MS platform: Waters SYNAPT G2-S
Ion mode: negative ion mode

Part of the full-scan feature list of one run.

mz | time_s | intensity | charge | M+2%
129.974 | 650 | 7.3e1 | - | -
369.174 | 651 | 1.9e2 | - | -
312.172 | 651 | 1.6e2 | - | -
379.215 | 651 | 1.4e2 | - | -
107.036 | 651 | 8.7e1 | - | -
337.037 | 652 | 1.2e2 | - | -
155.036 | 652 | 1.1e2 | - | -
379.157 | 653 | 1.9e2 | - | -
170.938 | 653 | 1.8e2 | - | -
363.144 | 653 | 1.2e2 | - | -
136.051 | 653 | 9.7e1 | - | -
571.293 | 654 | 1.7e2 | - | -
920.548 | 654 | 1.5e2 | - | -
382.176 | 654 | 1.3e2 | - | -
421.041 | 655 | 2.3e2 | - | -
173.998 | 655 | 1.4e2 | - | -
180.954 | 655 | 1.3e2 | - | -
277.147 | 655 | 1.2e2 | - | -
341.001 | 655 | 9.3e1 | - | -
377.246 | 656 | 2.4e2 | - | -
409.236 | 656 | 2.2e2 | - | -
433.061 | 656 | 1.9e2 | - | -
423.984 | 656 | 1.1e2 | - | -
268.146 | 657 | 2.4e2 | - | -
449.034 | 657 | 1.4e2 | - | -
117.021 | 657 | 1.1e2 | - | -
195.039 | 658 | 1.7e2 | - | -
194.906 | 658 | 1.6e2 | - | -
179.950 | 658 | 1.5e2 | - | -
326.188 | 658 | 1.5e2 | - | -
235.976 | 658 | 7.7e1 | - | -
401.002 | 659 | 2.0e2 | - | -
349.114 | 659 | 1.8e2 | - | -
193.967 | 659 | 1.6e2 | - | -
160.040 | 661 | 1.0e2 | - | -
435.251 | 661 | 1.0e2 | - | -
138.019 | 662 | 1.8e2 | - | -
294.187 | 663 | 8.4e1 | - | -
595.289 | 664 | 1.3e2 | - | -
228.978 | 664 | 1.2e2 | - | -
